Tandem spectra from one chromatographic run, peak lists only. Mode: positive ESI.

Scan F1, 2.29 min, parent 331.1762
peak_mz,Intensity
70.033,19
84.013,13
84.050,11
86.066,19
98.031,34
110.043,50
112.050,9
116.044,16
120.054,100
121.055,10
126.029,64
129.078,13
132.055,9
143.095,16
144.041,59
146.035,9
156.054,23
162.053,9
167.071,8
171.092,14
182.061,9
183.126,10
185.019,8
185.074,9
187.087,12
188.054,21
193.088,8
223.062,9
235.101,21
239.095,14
249.085,9
252.144,20
253.113,8
315.085,8
318.142,16
329.145,13

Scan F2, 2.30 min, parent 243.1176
peak_mz,Intensity
69.037,5
70.032,7
79.024,3
84.014,88
84.051,10
85.017,3
86.066,100
87.068,5
91.025,3
95.046,3
102.064,3
105.041,3
110.044,6
111.027,3
123.027,4
128.038,4
129.041,19
130.037,5
132.077,15
135.055,4
136.027,3
141.044,4
144.091,3
151.010,3
159.067,3
169.037,3
169.069,3
169.113,4
170.039,8
171.020,3
171.070,3
172.091,3
177.083,3
197.111,12
207.094,3
225.076,3

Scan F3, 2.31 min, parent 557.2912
peak_mz,Intensity
72.047,10
74.029,7
86.065,7
101.044,8
102.026,5
110.042,6
116.044,13
129.077,10
130.025,41
136.051,8
147.053,70
148.054,6
155.058,6
159.090,19
170.022,15
173.106,11
183.092,24
187.085,13
197.106,6
199.087,6
201.103,18
211.088,7
212.087,7
213.070,11
230.096,23
231.081,23
244.149,6
248.108,100
249.112,15
310.164,15
311.167,9
330.187,6
347.186,6
411.215,30
412.218,9
555.249,6

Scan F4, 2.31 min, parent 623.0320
peak_mz,Intensity
289.929,4
331.943,6
351.951,6
393.964,14
395.958,4
413.971,10
415.964,11
455.980,14
457.978,5
475.989,14
477.984,30
478.983,5
540.004,77
541.005,8
558.015,24
623.031,100

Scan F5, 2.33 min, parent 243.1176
peak_mz,Intensity
69.037,12
70.032,6
72.052,4
84.014,68
84.050,18
85.017,6
86.066,100
87.068,5
98.032,4
109.035,3
110.045,9
114.028,4
116.045,6
120.054,8
123.031,3
127.007,5
128.085,3
129.040,7
129.076,9
130.038,6
132.077,8
133.076,5
134.060,3
139.062,4
142.039,5
144.057,4
145.054,4
156.057,3
159.066,6
166.043,4
168.058,6
170.037,13
170.073,5
187.057,5
195.069,4
197.109,15

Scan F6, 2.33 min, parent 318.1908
peak_mz,Intensity
72.048,13
73.052,2
84.051,2
86.066,10
87.025,4
102.063,9
110.043,3
114.064,17
115.065,2
116.042,4
120.055,5
123.089,2
128.080,2
129.075,2
130.026,2
130.040,3
132.078,3
141.077,2
142.027,2
155.058,3
157.052,3
158.055,2
159.090,100
160.094,8
169.051,2
170.039,24
173.071,3
173.108,3
185.074,2
187.089,3
203.064,5
231.154,2
245.187,2
271.202,2
273.217,7
274.222,2

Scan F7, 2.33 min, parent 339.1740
peak_mz,Intensity
70.032,26
84.051,8
86.067,16
110.044,100
111.050,9
112.059,7
116.044,39
120.055,24
129.077,35
130.040,11
132.058,7
136.053,7
138.040,9
144.079,9
164.058,10
166.040,19
169.111,45
175.099,8
181.085,19
190.068,8
195.095,11
196.040,8
197.108,31
210.122,25
223.137,8
227.081,9
228.032,7
234.132,51
242.062,7
251.135,14
253.078,48
254.079,8
271.090,15
277.173,8
293.127,7
321.171,10

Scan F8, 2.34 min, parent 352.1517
peak_mz,Intensity
70.032,4
84.013,3
84.050,5
86.065,3
102.025,3
110.043,9
120.056,3
129.076,5
130.025,3
136.037,100
137.040,5
139.061,2
146.072,6
148.038,5
159.048,2
159.070,3
165.037,3
166.029,3
170.039,3
178.052,81
179.058,3
185.064,6
187.066,2
192.072,4
202.090,16
203.096,3
206.048,5
207.061,2
213.105,2
220.101,78
221.104,9
222.102,2
238.077,40
241.140,5
305.209,2
306.135,3

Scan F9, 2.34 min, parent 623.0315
peak_mz,Intensity
331.945,7
351.951,7
353.945,4
393.961,17
413.969,9
415.967,11
455.980,16
457.978,4
475.989,16
477.986,31
540.003,77
541.008,9
558.015,25
623.032,100

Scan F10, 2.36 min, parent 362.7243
peak_mz,Intensity
70.032,5
84.050,4
86.066,6
114.028,3
116.043,12
120.054,3
124.049,6
129.076,5
142.061,3
152.047,12
157.109,3
169.074,4
177.128,34
183.092,6
191.127,11
196.042,5
201.104,6
204.135,10
217.102,7
234.177,6
235.126,3
247.181,3
256.186,7
257.182,5
261.198,4
266.206,4
269.195,62
294.203,6
305.189,75
305.692,25
306.195,4
312.216,4
314.195,23
314.696,8
322.202,13
362.724,100

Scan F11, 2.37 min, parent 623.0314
peak_mz,Intensity
290.915,5
331.942,10
351.950,6
373.956,4
393.964,16
395.962,4
413.968,10
415.965,10
455.981,13
475.991,17
477.984,26
540.004,81
541.009,8
558.016,26
623.031,100

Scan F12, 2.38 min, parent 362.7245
peak_mz,Intensity
70.033,14
84.051,7
86.066,10
110.044,6
116.044,17
120.055,9
124.050,8
129.076,7
142.062,6
152.046,7
159.069,4
169.075,4
174.064,15
177.128,41
188.048,4
191.126,12
196.041,7
204.135,14
217.101,12
234.175,7
235.127,4
256.185,9
266.207,5
269.195,69
294.203,7
305.190,65
305.690,18
306.193,5
312.217,5
314.196,30
314.697,6
319.227,5
322.200,10
360.173,4
361.174,5
362.723,100

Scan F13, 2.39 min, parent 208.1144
peak_mz,Intensity
92.020,45
93.027,28
94.034,2
96.052,1
106.037,29
107.043,5
110.033,1
118.037,4
119.045,1
120.054,6
132.055,4
133.064,6
134.070,3
162.071,1
162.105,20
163.106,2
164.117,1
166.063,2
190.067,2
190.102,100
191.106,10
192.116,1
208.114,14

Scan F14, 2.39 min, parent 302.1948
peak_mz,Intensity
70.033,16
72.050,37
84.013,13
84.051,23
86.067,36
110.044,38
114.028,17
120.054,15
129.078,15
132.057,10
132.076,9
135.031,12
136.052,15
143.094,63
146.037,19
156.054,11
157.110,11
159.069,9
167.038,10
168.047,9
169.054,100
170.056,19
171.094,12
183.074,15
185.078,15
190.098,9
194.135,10
195.036,27
195.076,13
197.083,10
210.089,16
213.048,38
223.073,12
224.072,11
284.090,13
300.121,9

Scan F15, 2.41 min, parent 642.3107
peak_mz,Intensity
72.049,22
86.066,2
116.046,2
129.075,2
130.024,18
143.093,7
147.053,65
148.055,4
155.060,2
171.128,3
199.052,2
199.088,2
199.126,3
213.104,5
228.117,2
229.100,8
240.120,2
246.129,74
247.131,11
252.082,3
270.096,6
280.078,2
298.090,23
299.092,5
345.199,2
351.156,12
352.158,2
369.168,97
370.170,20
397.163,100
398.167,21
399.168,3
468.238,8
469.246,2
496.235,26
497.240,6

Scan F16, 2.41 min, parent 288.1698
peak_mz,Intensity
72.048,3
81.039,2
84.050,2
86.066,2
93.040,1
95.057,2
107.057,2
109.074,5
118.059,1
125.070,2
135.056,1
136.088,2
143.094,1
152.084,6
153.067,3
156.058,1
159.093,1
164.085,2
170.074,4
178.139,6
180.060,1
196.149,2
204.118,1
205.103,2
206.135,13
207.139,2
214.161,3
224.147,69
225.150,10
232.117,2
242.159,100
243.162,10
244.166,2
250.128,2
251.112,2
288.168,2

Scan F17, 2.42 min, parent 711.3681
peak_mz,Intensity
84.051,10
86.067,25
110.043,11
116.043,7
129.078,65
156.056,8
192.067,8
209.073,26
226.102,76
227.092,9
228.116,21
229.105,7
229.138,10
241.065,11
243.128,69
244.122,11
244.146,16
263.126,13
313.140,7
326.162,7
339.196,23
340.150,10
354.156,13
358.203,10
423.183,17
424.183,8
440.210,8
539.242,20
540.246,7
579.276,20
580.284,8
596.304,13
614.314,10
622.030,57
694.342,9
711.367,100

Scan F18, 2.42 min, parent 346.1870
peak_mz,Intensity
70.033,12
72.049,21
82.033,6
84.012,8
84.052,7
86.066,69
110.043,14
114.027,7
116.045,11
118.061,16
127.007,8
127.061,24
128.045,13
129.075,15
141.079,15
142.061,32
144.056,7
152.047,25
153.049,6
156.058,6
159.070,9
169.075,10
170.058,9
173.071,13
174.068,7
183.093,11
185.073,8
187.087,100
188.050,24
188.094,6
198.058,12
201.103,22
212.075,8
229.098,7
233.098,18
254.079,6

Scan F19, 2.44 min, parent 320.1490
peak_mz,Intensity
70.033,69
72.047,7
84.012,8
86.066,17
102.028,7
110.044,17
113.044,7
116.044,14
120.055,29
127.061,100
128.064,6
129.075,15
136.048,7
138.034,5
142.025,20
155.058,25
159.071,7
159.088,11
162.053,7
166.038,5
166.063,7
170.038,8
185.076,8
188.051,10
196.115,10
201.107,7
205.076,6
205.098,5
212.145,7
213.149,5
229.115,7
257.114,9
258.151,6
263.124,35
274.217,7
318.181,6

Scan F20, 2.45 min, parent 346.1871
peak_mz,Intensity
70.032,23
72.049,15
86.066,87
88.011,17
110.044,34
116.044,18
120.054,18
127.060,28
128.044,18
129.076,49
130.023,14
130.063,14
132.077,20
136.054,19
141.078,68
142.026,14
142.061,54
143.046,15
143.094,14
146.036,27
156.054,16
159.072,20
166.062,38
169.077,18
170.038,17
174.069,21
183.091,37
185.078,26
186.057,21
186.083,15
187.087,100
188.052,45
201.103,43
212.074,32
226.071,14
229.100,28

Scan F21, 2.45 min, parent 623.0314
peak_mz,Intensity
289.929,5
331.944,8
351.952,6
393.964,15
395.964,4
413.970,10
415.967,10
455.983,16
457.977,5
475.989,16
477.985,32
540.004,91
541.003,9
558.016,30
623.032,100

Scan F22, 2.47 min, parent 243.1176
peak_mz,Intensity
70.032,2
84.014,100
84.051,5
85.017,5
86.066,69
87.070,3
91.024,2
94.037,2
105.042,2
110.042,4
114.028,2
120.053,4
121.039,2
127.026,3
129.045,3
130.039,2
132.076,25
133.073,3
136.052,5
139.035,2
141.041,3
144.056,2
148.053,2
152.081,3
165.037,2
166.047,2
167.029,3
169.067,2
170.075,4
175.097,2
181.064,2
197.109,8
199.070,2
209.057,2
215.089,2
227.068,10

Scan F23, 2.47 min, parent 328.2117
peak_mz,Intensity
70.032,40
84.014,8
84.051,5
86.066,12
110.044,13
114.027,3
116.044,26
120.055,5
127.007,4
129.077,4
130.029,4
138.067,4
146.035,4
150.056,7
156.053,4
159.070,4
164.071,32
165.074,6
167.097,5
169.055,21
169.112,8
170.037,5
170.056,7
177.082,5
178.089,65
179.093,9
183.093,13
183.128,8
197.107,6
212.068,5
215.121,100
216.121,10
224.062,4
229.138,27
253.074,3
326.139,15

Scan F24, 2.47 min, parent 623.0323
peak_mz,Intensity
289.930,4
331.943,6
351.950,6
393.964,16
413.970,9
415.965,11
455.984,15
457.976,5
475.990,18
477.984,29
540.004,85
541.006,9
558.016,23
623.031,100

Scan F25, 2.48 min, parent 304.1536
peak_mz,Intensity
70.033,2
72.049,3
84.012,1
84.050,3
86.066,5
98.031,5
110.044,2
115.029,2
116.043,4
117.034,3
120.053,2
127.062,2
129.077,2
130.039,15
131.043,3
132.034,1
132.055,47
133.059,4
142.041,9
143.044,2
143.094,2
144.057,36
145.060,4
146.037,5
159.069,100
160.030,2
160.071,9
170.038,24
171.041,2
178.040,5
188.051,9
197.022,4
203.120,2
206.037,2
243.075,1
287.125,5

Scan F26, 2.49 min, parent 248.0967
peak_mz,Intensity
69.037,12
70.979,8
79.983,4
84.050,4
86.066,100
87.070,10
96.015,21
97.994,42
105.040,4
109.036,4
109.996,83
110.045,13
116.007,35
120.054,7
124.013,28
124.996,4
130.040,7
132.078,6
136.038,6
139.049,4
144.057,11
145.061,5
146.036,6
146.071,3
147.078,11
156.059,4
156.078,21
160.088,3
166.064,56
167.047,10
173.085,4
184.076,46
185.076,5
202.088,13
203.063,5
205.115,5

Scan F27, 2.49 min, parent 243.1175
peak_mz,Intensity
70.032,3
84.014,31
84.050,2
86.066,100
87.072,2
93.040,3
96.015,2
105.041,3
107.058,3
110.044,6
112.055,3
113.049,4
120.053,4
126.064,2
130.063,5
132.077,11
133.074,3
136.050,3
137.051,2
144.060,3
145.053,2
151.024,2
156.050,3
157.052,3
158.071,3
166.066,2
167.053,3
167.132,3
168.058,3
182.069,4
182.127,3
196.078,2
197.108,4
199.070,4
241.087,2
241.119,2

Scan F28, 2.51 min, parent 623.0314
peak_mz,Intensity
263.125,4
289.930,6
329.947,5
331.943,7
351.950,7
393.963,16
413.969,10
415.965,9
455.982,14
475.988,19
477.984,29
478.985,4
540.003,89
541.003,9
558.015,23
623.030,100

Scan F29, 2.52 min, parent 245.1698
peak_mz,Intensity
70.033,12
83.019,2
84.051,6
86.029,3
86.066,100
87.069,5
91.023,3
103.024,2
107.058,3
109.038,2
109.995,3
110.044,4
112.060,2
116.008,3
121.037,2
122.068,2
128.055,10
129.078,3
130.038,3
130.060,29
131.062,3
132.076,5
134.072,2
141.079,2
146.072,3
147.084,3
159.068,2
160.054,2
169.035,2
169.067,2
170.076,2
184.078,3
187.049,2
197.030,3
215.042,3
226.138,3

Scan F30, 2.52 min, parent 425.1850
peak_mz,Intensity
91.024,4
114.028,4
116.044,24
120.054,18
130.039,3
132.056,7
144.056,5
156.057,3
162.069,7
171.059,5
174.069,3
194.063,3
198.071,19
199.076,3
200.089,3
202.067,5
210.073,5
228.084,9
230.100,4
242.086,7
244.080,6
246.097,16
247.104,8
248.109,3
263.124,15
264.108,100
265.111,16
282.120,4
292.104,3
341.138,61
342.143,13
371.152,6
389.161,59
390.165,13
391.168,3
407.174,10

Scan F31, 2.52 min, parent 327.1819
peak_mz,Intensity
70.032,10
72.049,3
84.014,3
91.024,4
110.044,2
114.028,2
116.043,2
119.022,7
120.054,3
129.078,2
136.050,27
150.067,2
153.043,2
154.051,4
169.111,18
170.114,2
183.091,6
191.136,4
197.109,2
207.130,3
219.131,3
229.137,9
230.139,2
231.154,2
237.143,9
241.173,2
247.129,9
247.166,2
265.140,100
266.143,14
267.145,2
283.152,49
284.154,5
309.117,2
309.168,16
327.179,49

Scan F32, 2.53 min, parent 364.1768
peak_mz,Intensity
70.032,18
84.013,11
84.050,12
86.066,14
102.027,8
110.044,24
116.045,13
120.054,20
126.027,7
129.077,17
130.038,13
136.051,8
146.090,9
155.058,7
156.052,8
165.043,10
170.039,8
171.091,19
172.109,8
173.106,12
175.096,13
177.088,8
185.075,11
199.090,7
201.083,26
205.078,7
219.094,23
221.110,7
260.035,7
263.124,34
276.181,13
302.147,9
319.225,100
320.228,30
362.162,42
364.174,11

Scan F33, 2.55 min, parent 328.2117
peak_mz,Intensity
70.033,77
72.049,11
84.014,13
84.049,9
86.067,8
110.043,10
112.059,7
116.044,20
120.054,11
129.078,8
130.069,6
136.051,19
146.036,7
156.053,6
158.070,19
169.112,100
170.116,11
171.058,7
175.098,18
177.119,12
183.094,7
183.130,8
185.076,9
197.109,17
215.122,72
216.123,8
229.137,30
231.152,11
240.106,8
263.163,8
265.141,32
272.171,6
283.151,23
284.154,9
309.169,18
310.170,8

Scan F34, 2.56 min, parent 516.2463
peak_mz,Intensity
70.031,19
84.051,12
86.067,27
110.045,22
116.044,28
120.053,10
127.007,51
128.044,10
129.077,36
130.024,15
136.050,11
155.058,10
156.054,9
159.054,9
169.111,12
170.038,14
171.089,9
173.069,11
185.076,15
186.083,13
188.053,10
201.103,9
213.106,14
215.119,16
226.099,9
288.110,9
308.132,28
309.140,12
326.144,11
367.209,65
368.207,18
385.218,100
386.219,24
413.178,17
472.256,26
514.277,9

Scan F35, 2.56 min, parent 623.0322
peak_mz,Intensity
289.929,5
331.942,7
351.952,6
393.964,14
413.973,10
415.966,9
455.981,17
457.981,4
475.988,15
477.985,29
540.004,80
541.008,7
558.018,24
623.031,100

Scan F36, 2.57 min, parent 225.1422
peak_mz,Intensity
95.031,10
96.039,24
97.044,2
109.049,13
110.055,2
122.057,1
123.066,2
135.066,2
136.077,2
137.083,1
151.099,1
165.116,3
179.133,31
180.136,3
189.117,1
207.130,100
208.134,10
225.142,23

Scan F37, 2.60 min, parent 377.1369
peak_mz,Intensity
70.033,1
84.050,2
95.030,1
99.014,1
110.043,2
116.044,3
120.054,11
127.061,1
129.077,3
130.039,2
136.050,2
141.077,2
146.070,1
156.056,1
166.065,2
169.076,2
172.065,18
173.069,2
184.072,1
185.077,1
186.102,3
190.076,2
197.015,2
198.046,7
200.063,6
216.058,10
217.061,2
224.145,2
243.071,100
244.074,17
245.078,1
285.086,1
314.083,2
316.117,1
359.124,4
377.137,30

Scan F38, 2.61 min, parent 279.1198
peak_mz,Intensity
84.051,3
103.026,4
108.017,5
120.054,26
130.040,3
132.019,7
132.056,3
146.037,2
147.031,4
148.013,2
149.049,7
150.031,31
159.033,3
162.068,2
165.044,10
166.028,3
170.075,9
171.075,3
172.054,2
173.049,93
174.053,9
176.122,4
177.045,42
178.046,4
186.071,3
191.062,8
198.073,4
200.074,2
204.082,10
215.099,23
217.116,2
233.111,100
234.115,14
261.108,18
262.127,4
279.120,40

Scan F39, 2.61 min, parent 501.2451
peak_mz,Intensity
70.034,9
86.066,15
102.025,8
116.044,17
120.056,13
129.077,19
136.053,8
143.094,12
169.109,9
170.039,8
171.091,10
178.051,35
185.075,14
186.069,7
197.108,11
201.105,7
206.049,100
207.049,9
213.068,14
213.105,13
215.121,22
231.085,14
243.117,41
260.183,7
261.130,22
263.122,7
273.105,10
302.136,8
344.165,7
359.161,8
362.172,17
371.135,19
390.176,8
482.260,7
498.295,7
499.235,12

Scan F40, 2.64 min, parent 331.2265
peak_mz,Intensity
83.019,4
84.015,3
84.050,8
86.066,4
95.043,2
110.043,8
120.055,7
129.076,7
130.037,3
130.059,3
134.077,2
136.055,2
146.036,4
170.038,2
188.050,2
190.140,4
204.156,13
206.135,6
207.138,10
216.093,3
216.143,5
224.147,26
225.150,52
226.149,4
230.162,2
234.105,3
251.127,3
252.116,3
257.027,5
259.201,14
276.125,3
285.219,30
286.223,6
287.234,100
288.238,12
329.179,14

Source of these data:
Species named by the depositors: Several mushrooms species
Acquired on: impact HD
Sample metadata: extract: methanol; material: mushroom fruiting body tissue; setting: wild collected, mushroom festival, rural
Project: Mount Pisgah Mushrooms 2019 Samples
